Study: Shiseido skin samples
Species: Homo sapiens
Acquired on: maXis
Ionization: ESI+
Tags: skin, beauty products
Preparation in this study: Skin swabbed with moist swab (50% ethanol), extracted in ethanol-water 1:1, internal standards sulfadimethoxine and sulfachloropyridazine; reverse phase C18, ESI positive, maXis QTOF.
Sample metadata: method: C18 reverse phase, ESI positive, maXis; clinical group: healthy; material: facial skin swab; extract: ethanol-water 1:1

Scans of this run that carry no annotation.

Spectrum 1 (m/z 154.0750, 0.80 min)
74.952 : 220; 87.030 : 453; 105.037 : 1000; 114.044 : 491; 115.007 : 712; 117.936 : 428; 118.131 : 81; 118.160 : 68; 118.941 : 275; 125.051 : 102; 126.961 : 458; 151.056 : 322

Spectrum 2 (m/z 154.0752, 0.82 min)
87.027 : 406; 96.033 : 85; 98.041 : 36; 105.040 : 241; 106.961 : 155; 114.044 : 213; 115.009 : 141; 125.001 : 135; 131.974 : 141; 133.019 : 53; 135.040 : 141; 136.102 : 141; 151.030 : 346; 154.077 : 1000

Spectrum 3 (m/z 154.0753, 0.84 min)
87.028 : 64; 94.038 : 43; 96.035 : 67; 96.051 : 33; 112.095 : 15; 112.995 : 47; 114.047 : 108; 116.048 : 72; 118.940 : 31; 133.017 : 88; 134.059 : 64; 134.939 : 34; 135.082 : 35; 135.944 : 39; 136.102 : 69; 136.170 : 49; 136.951 : 37; 151.031 : 109; 152.044 : 49; 154.075 : 1000

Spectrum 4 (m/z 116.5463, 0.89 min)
114.042 : 1000; 115.006 : 635

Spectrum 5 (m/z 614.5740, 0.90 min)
154.080 : 1000; 191.059 : 560; 250.911 : 157; 276.975 : 241; 286.087 : 175; 307.149 : 223; 321.925 : 225; 332.170 : 167; 333.104 : 178; 360.927 : 188; 364.125 : 223; 428.521 : 230; 461.062 : 131; 478.209 : 186; 495.136 : 141; 532.899 : 220; 546.972 : 134; 547.520 : 482; 548.040 : 827; 556.542 : 385; 566.782 : 230; 583.939 : 181

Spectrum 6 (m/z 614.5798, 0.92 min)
154.076 : 684; 157.091 : 306; 169.041 : 360; 209.066 : 554; 227.065 : 227; 285.092 : 234; 286.835 : 248; 292.937 : 212; 307.133 : 187; 370.347 : 263; 384.432 : 281; 436.979 : 201; 479.210 : 234; 481.040 : 277; 481.137 : 259; 481.301 : 245; 535.769 : 385; 541.889 : 230; 547.526 : 1000; 559.067 : 191; 563.956 : 201; 565.978 : 306

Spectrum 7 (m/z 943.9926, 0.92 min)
441.956 : 87; 496.104 : 77; 524.333 : 167; 559.734 : 37; 566.010 : 52; 588.787 : 86; 588.914 : 94; 655.840 : 67; 657.274 : 23; 677.988 : 53; 750.898 : 14; 943.995 : 1000

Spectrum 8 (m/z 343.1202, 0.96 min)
112.991 : 196; 157.085 : 196; 163.074 : 234; 173.040 : 330; 209.071 : 383; 209.118 : 219; 211.094 : 330; 213.084 : 199; 227.034 : 1000; 229.033 : 216; 245.045 : 175; 246.065 : 187; 251.060 : 123; 261.099 : 237; 287.044 : 216; 305.116 : 254; 307.146 : 637; 308.153 : 158; 316.099 : 96; 327.076 : 79; 341.267 : 614; 343.124 : 798

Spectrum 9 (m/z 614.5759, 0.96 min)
133.023 : 187; 154.070 : 384; 154.095 : 339; 209.063 : 150; 307.137 : 97; 326.085 : 253; 354.914 : 213; 366.856 : 132; 404.951 : 195; 406.482 : 179; 478.115 : 158; 478.195 : 192; 481.018 : 308; 514.101 : 155; 514.887 : 234; 547.538 : 1000; 548.042 : 203; 548.531 : 274; 549.033 : 197; 556.523 : 592; 565.956 : 140; 595.054 : 158

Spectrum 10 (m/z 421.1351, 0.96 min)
157.083 : 140; 172.996 : 72; 173.056 : 88; 182.993 : 109; 191.060 : 92; 193.051 : 220; 211.068 : 180; 212.065 : 107; 213.054 : 99; 217.083 : 99; 241.036 : 174; 282.062 : 69; 287.044 : 379; 288.923 : 66; 305.048 : 1000; 306.057 : 140; 307.060 : 127; 322.164 : 80; 334.223 : 65; 337.124 : 92; 347.206 : 77; 419.253 : 69

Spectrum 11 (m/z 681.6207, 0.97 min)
154.074 : 1000; 155.075 : 127; 189.046 : 173; 211.073 : 108; 216.962 : 114; 248.941 : 114; 260.113 : 128; 307.139 : 323; 345.043 : 131; 349.941 : 82; 357.950 : 77; 384.052 : 143; 420.070 : 152; 484.349 : 115; 509.931 : 107; 529.976 : 90; 547.526 : 511; 548.043 : 259; 550.844 : 85; 569.032 : 78; 614.579 : 104; 679.976 : 83

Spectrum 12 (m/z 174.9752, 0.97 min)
96.030 : 163; 98.028 : 111; 105.038 : 91; 115.004 : 83; 154.076 : 1000; 156.074 : 93; 157.084 : 62; 158.065 : 81

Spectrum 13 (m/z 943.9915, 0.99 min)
534.875 : 71; 589.842 : 71; 622.868 : 65; 666.876 : 60; 693.017 : 110; 805.108 : 18; 842.812 : 58; 862.972 : 89; 910.625 : 53; 943.985 : 1000

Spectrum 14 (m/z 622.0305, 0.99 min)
243.947 : 49; 245.935 : 130; 248.035 : 44; 255.922 : 66; 265.951 : 49; 268.921 : 49; 271.936 : 74; 274.930 : 68; 287.943 : 42; 288.942 : 44; 321.895 : 62; 323.115 : 58; 323.214 : 49; 341.056 : 56; 349.973 : 44; 391.975 : 43; 455.992 : 44; 468.925 : 73; 495.980 : 52; 523.090 : 82; 540.005 : 179; 622.029 : 1000

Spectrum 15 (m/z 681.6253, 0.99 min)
133.016 : 121; 154.074 : 1000; 173.047 : 152; 307.148 : 129; 308.146 : 112; 318.857 : 141; 321.925 : 121; 352.911 : 112; 413.231 : 145; 533.399 : 112; 537.808 : 118; 538.972 : 115; 547.000 : 107; 547.323 : 98; 547.529 : 879; 548.043 : 236; 548.748 : 112; 556.520 : 288; 614.563 : 226; 615.089 : 128; 616.099 : 153; 644.918 : 97

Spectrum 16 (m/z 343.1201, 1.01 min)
149.063 : 171; 158.091 : 173; 164.081 : 115; 191.052 : 119; 207.049 : 157; 207.105 : 161; 208.097 : 115; 209.024 : 304; 209.077 : 260; 211.024 : 183; 227.031 : 633; 245.058 : 107; 255.125 : 125; 271.145 : 137; 277.930 : 143; 307.139 : 1000; 307.186 : 244; 308.144 : 260; 325.131 : 143; 341.193 : 155; 341.258 : 218; 343.119 : 564

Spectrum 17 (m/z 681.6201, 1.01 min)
154.075 : 1000; 173.052 : 128; 174.033 : 164; 175.067 : 106; 191.062 : 273; 209.073 : 117; 254.879 : 102; 307.145 : 170; 310.161 : 92; 419.266 : 94; 434.893 : 114; 494.102 : 96; 547.535 : 788; 548.040 : 409; 548.537 : 148; 550.980 : 101; 555.790 : 163; 556.533 : 292; 557.032 : 95; 616.919 : 115; 617.055 : 102; 677.969 : 154

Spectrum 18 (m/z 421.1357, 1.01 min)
157.090 : 413; 191.058 : 149; 193.059 : 240; 207.050 : 161; 209.071 : 147; 211.066 : 1000; 212.995 : 138; 241.038 : 540; 259.042 : 172; 287.038 : 712; 287.118 : 154; 289.101 : 330; 289.282 : 218; 299.175 : 200; 305.051 : 653; 306.052 : 185; 306.992 : 182; 307.138 : 217; 327.391 : 172; 360.889 : 158; 384.103 : 158; 401.291 : 171

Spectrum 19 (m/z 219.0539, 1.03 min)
115.015 : 91; 115.037 : 105; 117.098 : 79; 128.987 : 101; 133.016 : 91; 154.076 : 839; 173.057 : 106; 173.127 : 112; 176.926 : 105; 189.045 : 287; 191.055 : 254; 192.063 : 80; 193.051 : 76; 196.093 : 86; 199.995 : 75; 201.194 : 98; 204.080 : 120; 207.053 : 262; 209.070 : 644; 210.074 : 89; 214.164 : 72; 219.054 : 1000

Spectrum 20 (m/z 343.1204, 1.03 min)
157.082 : 350; 173.044 : 137; 191.061 : 333; 209.027 : 155; 217.196 : 86; 227.035 : 822; 229.030 : 141; 230.116 : 147; 248.084 : 200; 265.028 : 192; 269.034 : 151; 269.169 : 164; 280.176 : 164; 281.201 : 153; 305.123 : 205; 307.143 : 1000; 308.147 : 125; 321.714 : 215; 325.154 : 100; 340.931 : 139; 341.268 : 250; 343.116 : 673

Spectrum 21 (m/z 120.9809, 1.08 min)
84.960 : 1000; 85.963 : 211; 102.972 : 817; 103.012 : 167; 120.980 : 417

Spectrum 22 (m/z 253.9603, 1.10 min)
120.080 : 210; 127.153 : 176; 141.102 : 151; 151.039 : 97; 155.177 : 109; 157.089 : 171; 166.085 : 305; 198.928 : 252; 199.925 : 134; 200.928 : 95; 213.918 : 114; 214.996 : 151; 216.941 : 147; 218.940 : 146; 221.924 : 139; 231.991 : 180; 234.953 : 1000; 235.000 : 173; 235.952 : 349; 236.961 : 186; 248.134 : 83

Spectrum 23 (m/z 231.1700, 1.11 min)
120.981 : 128; 157.119 : 196; 183.114 : 183; 185.171 : 166; 195.914 : 172; 203.052 : 232; 212.972 : 148; 231.169 : 1000

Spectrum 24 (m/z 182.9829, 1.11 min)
83.055 : 385; 88.928 : 242; 95.084 : 316; 131.972 : 598; 141.954 : 160; 154.082 : 500; 159.968 : 1000; 161.158 : 53; 161.869 : 164; 163.907 : 205; 173.981 : 205; 177.979 : 508

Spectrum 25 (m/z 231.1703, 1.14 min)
137.026 : 214; 161.129 : 116; 184.117 : 144; 231.171 : 1000

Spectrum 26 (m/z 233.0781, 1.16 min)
148.997 : 146; 198.929 : 121; 200.251 : 32; 205.014 : 160; 205.036 : 172; 233.077 : 1000

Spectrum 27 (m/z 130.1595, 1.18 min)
113.068 : 158; 130.160 : 1000

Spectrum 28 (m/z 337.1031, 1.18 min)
86.097 : 187; 175.090 : 238; 205.093 : 159; 223.093 : 168; 225.090 : 117; 233.080 : 259; 245.063 : 147; 284.903 : 156; 288.919 : 140; 289.319 : 152; 292.906 : 44; 308.909 : 231; 319.124 : 189; 319.288 : 248; 320.900 : 122; 331.226 : 154; 337.103 : 1000

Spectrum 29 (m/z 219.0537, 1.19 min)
115.003 : 312; 169.062 : 568; 181.095 : 597; 204.861 : 244; 209.074 : 1000; 209.772 : 142

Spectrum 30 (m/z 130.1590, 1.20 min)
99.529 : 156; 130.160 : 1000

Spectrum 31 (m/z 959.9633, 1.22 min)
157.079 : 157; 217.135 : 173; 303.082 : 187; 427.914 : 134; 467.929 : 91; 545.956 : 194; 571.866 : 157; 596.870 : 109; 622.044 : 180; 635.921 : 221; 671.970 : 107; 774.673 : 114; 779.924 : 150; 782.958 : 132; 801.373 : 212; 813.102 : 175; 837.792 : 248; 921.979 : 187; 937.175 : 98; 943.463 : 132; 957.990 : 474; 959.959 : 1000

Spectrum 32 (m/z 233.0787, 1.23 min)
86.095 : 143; 118.085 : 118; 137.020 : 112; 155.067 : 72; 186.121 : 150; 189.016 : 119; 202.141 : 199; 207.054 : 224; 215.085 : 67; 233.080 : 1000

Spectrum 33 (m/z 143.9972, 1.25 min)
84.962 : 632; 120.980 : 274; 125.095 : 236; 131.977 : 257; 133.034 : 291; 143.994 : 1000

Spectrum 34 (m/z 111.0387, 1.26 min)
90.526 : 1000; 97.025 : 59; 98.516 : 206; 99.531 : 851; 99.828 : 54; 108.539 : 200

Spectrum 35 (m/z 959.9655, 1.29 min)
227.086 : 93; 257.075 : 79; 363.446 : 72; 373.128 : 94; 392.819 : 90; 489.920 : 94; 573.935 : 71; 602.949 : 67; 628.852 : 86; 699.395 : 100; 758.655 : 74; 789.973 : 72; 820.819 : 56; 822.916 : 67; 825.970 : 60; 827.051 : 115; 828.256 : 124; 834.031 : 58; 902.013 : 101; 957.769 : 112; 957.977 : 294; 959.962 : 1000

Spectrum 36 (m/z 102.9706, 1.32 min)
84.958 : 1000; 84.989 : 323; 88.021 : 337; 91.018 : 48

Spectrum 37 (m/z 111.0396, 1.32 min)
79.018 : 888; 87.207 : 56; 90.524 : 1000; 97.133 : 136; 97.208 : 122; 98.515 : 275; 108.536 : 599

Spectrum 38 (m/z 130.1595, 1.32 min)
130.092 : 155; 130.160 : 1000; 130.236 : 14

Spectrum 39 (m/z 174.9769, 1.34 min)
97.992 : 251; 133.052 : 197; 156.965 : 191; 174.978 : 1000

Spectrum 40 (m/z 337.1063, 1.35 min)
117.090 : 212; 190.130 : 210; 244.867 : 164; 249.098 : 108; 261.132 : 164; 280.889 : 184; 289.093 : 96; 289.888 : 166; 308.908 : 136; 311.258 : 98; 320.288 : 158; 321.297 : 200; 326.907 : 140; 332.364 : 90; 335.234 : 130; 337.102 : 1000

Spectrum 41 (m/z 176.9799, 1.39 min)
91.054 : 240; 125.003 : 342; 143.104 : 300; 159.012 : 403; 159.083 : 456; 159.966 : 42; 176.979 : 1000

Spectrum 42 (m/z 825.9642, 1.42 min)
193.958 : 41; 209.954 : 68; 243.908 : 42; 264.898 : 42; 299.927 : 45; 335.906 : 78; 337.909 : 56; 366.944 : 52; 371.960 : 42; 406.136 : 55; 523.960 : 41; 525.850 : 48; 545.720 : 69; 581.368 : 47; 581.960 : 40; 582.919 : 60; 586.753 : 75; 640.750 : 41; 669.017 : 52; 693.944 : 106; 696.964 : 53; 825.972 : 1000

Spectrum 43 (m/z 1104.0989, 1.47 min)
183.100 : 1000; 183.133 : 46; 184.102 : 105; 943.990 : 105

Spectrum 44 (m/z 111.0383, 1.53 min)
90.109 : 96; 95.936 : 472; 97.030 : 1000

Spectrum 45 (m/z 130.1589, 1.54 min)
129.049 : 78; 129.977 : 79; 130.084 : 208; 130.128 : 63; 130.160 : 1000

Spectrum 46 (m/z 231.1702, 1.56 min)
116.000 : 784; 132.105 : 1000; 182.032 : 510; 201.928 : 647

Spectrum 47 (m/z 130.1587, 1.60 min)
95.085 : 95; 130.158 : 1000

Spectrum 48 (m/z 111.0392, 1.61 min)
87.999 : 190; 88.023 : 1000; 99.008 : 818

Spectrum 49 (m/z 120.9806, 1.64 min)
84.960 : 1000; 97.027 : 95; 102.971 : 613; 120.981 : 316

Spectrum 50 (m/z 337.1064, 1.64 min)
151.145 : 161; 203.063 : 102; 222.034 : 123; 246.063 : 140; 272.163 : 102; 279.902 : 198; 302.864 : 91; 317.991 : 76; 337.109 : 1000

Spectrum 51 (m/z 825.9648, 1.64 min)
200.935 : 53; 247.889 : 77; 247.955 : 137; 263.904 : 78; 264.890 : 76; 274.930 : 68; 297.910 : 112; 339.897 : 61; 358.879 : 67; 374.809 : 59; 382.112 : 67; 429.932 : 91; 469.912 : 56; 477.416 : 81; 541.920 : 91; 565.984 : 103; 575.312 : 72; 598.266 : 73; 600.288 : 90; 620.825 : 91; 693.977 : 87; 825.966 : 1000

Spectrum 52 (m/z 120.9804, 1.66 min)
84.960 : 1000; 100.033 : 278; 102.971 : 426

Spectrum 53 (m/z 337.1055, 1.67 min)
231.168 : 133; 279.172 : 59; 292.984 : 214; 293.066 : 330; 319.260 : 123; 319.288 : 126; 335.159 : 219; 335.237 : 197; 337.108 : 1000

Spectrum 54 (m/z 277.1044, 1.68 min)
99.113 : 172; 155.922 : 161; 170.062 : 20; 185.010 : 132; 195.112 : 132; 195.852 : 38; 211.238 : 32; 218.108 : 88; 237.053 : 85; 240.998 : 109; 247.109 : 82; 252.968 : 114; 253.066 : 43; 255.967 : 87; 257.250 : 82; 266.955 : 143; 277.102 : 1000

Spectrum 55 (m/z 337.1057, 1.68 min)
136.075 : 126; 169.048 : 166; 251.188 : 113; 268.866 : 129; 271.862 : 41; 290.896 : 168; 291.165 : 64; 316.073 : 150; 317.926 : 58; 319.278 : 119; 321.318 : 55; 337.104 : 1000

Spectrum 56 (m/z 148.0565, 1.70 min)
126.040 : 956; 133.016 : 116; 139.046 : 1000

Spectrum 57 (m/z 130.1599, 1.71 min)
90.525 : 104; 130.158 : 1000

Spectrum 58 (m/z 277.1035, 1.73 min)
108.112 : 52; 119.092 : 102; 134.088 : 105; 159.086 : 84; 199.137 : 95; 234.958 : 98; 235.031 : 100; 237.064 : 71; 249.101 : 101; 251.120 : 113; 252.954 : 44; 257.249 : 84; 258.239 : 79; 266.949 : 81; 272.787 : 35; 275.101 : 121; 277.102 : 1000

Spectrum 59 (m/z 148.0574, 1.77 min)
130.008 : 354; 135.979 : 327; 139.052 : 1000; 144.986 : 483; 148.056 : 528

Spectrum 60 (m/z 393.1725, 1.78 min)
86.094 : 109; 167.028 : 70; 182.042 : 122; 213.126 : 45; 230.146 : 128; 254.952 : 67; 277.102 : 202; 295.106 : 104; 304.091 : 50; 329.184 : 49; 335.395 : 110; 356.871 : 50; 359.139 : 82; 361.153 : 95; 372.895 : 85; 391.086 : 80; 393.176 : 1000
